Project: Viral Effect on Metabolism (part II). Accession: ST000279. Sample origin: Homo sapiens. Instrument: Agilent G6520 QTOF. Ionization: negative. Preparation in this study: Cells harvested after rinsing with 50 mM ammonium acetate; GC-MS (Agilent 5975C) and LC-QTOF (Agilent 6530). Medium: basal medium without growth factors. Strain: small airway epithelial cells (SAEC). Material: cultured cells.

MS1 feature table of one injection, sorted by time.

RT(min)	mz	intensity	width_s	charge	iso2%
6.32	815.561	5.5e3	31	-	-
6.32	359.133	1.8e3	5	-	-
6.34	811.530	4.8e3	37	-	-
6.34	397.123	2.2e3	9	-	-
6.34	265.023	1.8e3	8	-	-
6.37	183.016	5.1e3	69	-	-
6.37	157.086	2.0e3	15	-	-
6.39	433.198	3.7e3	108	-	-
6.39	358.079	2.4e3	13	-	-
6.39	319.167	1.8e3	15	-	-
6.42	956.594	4.0e3	29	-	-
6.42	519.119	3.3e3	39	1	-
6.44	504.226	2.0e3	35	-	-
6.44	268.150	1.8e3	4	-	-
6.44	687.171	1.7e3	32	-	-
6.46	351.074	4.6e3	69	1	-
6.46	244.986	2.1e3	14	-	-
6.47	817.265	3.8e3	25	-	-
6.47	205.019	3.7e3	39	-	-
6.47	319.027	2.9e3	72	-	-
6.47	809.512	2.6e3	41	-	-
6.47	275.100	2.1e3	7	-	-
6.47	957.596	2.1e3	34	-	-
6.47	297.240	1.9e3	16	-	-
6.51	978.576	4.0e3	29	1	-
6.51	497.136	3.7e3	33	1	-
6.51	435.122	3.2e3	31	-	-
6.51	509.206	2.9e3	99	1	-
6.51	541.109	2.8e3	52	-	-
6.51	707.173	2.1e3	27	-	-
6.51	185.153	2.1e3	24	-	-
6.51	230.042	2.1e3	40	-	-
6.52	539.123	3.7e3	39	-	-
6.52	665.188	2.0e3	25	1	-
6.52	563.108	1.9e3	16	-	-
6.54	839.247	3.0e3	38	1	-
6.54	430.978	2.5e3	40	-	-
6.56	358.131	4.2e3	53	-	-
6.56	279.133	2.0e3	6	-	-
6.57	319.169	1.8e3	59	-	-
6.59	373.059	4.5e3	100	-	-
6.59	976.560	3.2e3	29	1	-
6.59	954.579	2.8e3	30	1	-
6.59	291.121	2.2e3	6	-	-
6.59	181.067	2.2e3	28	-	-
6.61	808.509	4.6e3	43	-	-
6.62	384.144	3.0e3	65	-	-
6.62	274.054	1.8e3	8	-	-
6.64	785.513	2.9e3	35	-	-
6.64	265.024	1.7e3	12	-	-
6.64	269.048	1.7e3	5	-	-
6.66	222.034	3.0e3	103	-	-
6.66	746.529	2.7e3	35	1	-
6.69	928.563	3.1e3	33	-	-
6.69	455.181	2.3e3	45	-	-
6.69	300.113	1.8e3	23	-	-
6.71	744.953	2.6e3	254	-	-
6.71	132.998	2.1e3	87	-	-
6.74	285.197	2.5e3	25	-	-
6.76	348.122	2.7e3	48	-	-
6.76	271.225	2.4e3	13	-	-
6.76	279.133	1.9e3	10	-	-
6.76	319.030	1.8e3	7	-	-
6.77	242.076	5.3e3	51	-	-
6.77	950.545	3.4e3	35	1	30
6.77	225.003	3.2e3	96	-	-
6.79	395.112	2.8e3	33	-	-
6.79	274.052	1.9e3	19	-	-
6.79	929.564	1.8e3	37	-	-
6.81	195.085	2.3e3	21	-	-
6.81	288.982	2.1e3	76	-	-
6.82	268.150	2.0e3	32	-	-
6.84	480.972	2.0e3	64	-	-
6.86	156.028	3.9e3	32	-	-
6.86	780.477	2.7e3	31	1	-
6.86	415.034	2.2e3	65	-	-
6.86	255.103	1.7e3	23	-	-
6.87	718.501	2.2e3	31	-	-
6.87	531.186	2.1e3	23	-	-
6.89	569.146	2.7e3	105	-	-
6.89	285.261	1.8e3	24	-	-
6.91	308.083	1.8e3	9	-	-
6.92	264.056	2.9e3	17	-	-
6.92	291.113	2.3e3	10	-	-
6.94	74.026	3.3e3	76	-	-
6.94	330.115	2.6e3	19	-	-
6.94	363.138	2.5e3	51	-	-
6.94	430.980	2.4e3	20	-	-
6.97	228.069	3.2e3	46	-	-
6.97	341.011	3.0e3	108	-	-
6.97	157.083	1.9e3	4	-	-
6.99	274.056	1.9e3	16	-	-
7.01	165.032	2.1e3	31	-	-
7.02	415.114	2.9e3	55	-	-
7.02	291.104	2.5e3	14	-	-
7.04	455.181	2.2e3	61	-	-
7.04	265.023	2.0e3	24	-	-
7.04	255.106	2.0e3	9	-	-
7.04	213.184	1.7e3	113	-	-
7.06	339.196	2.4e3	10	-	-
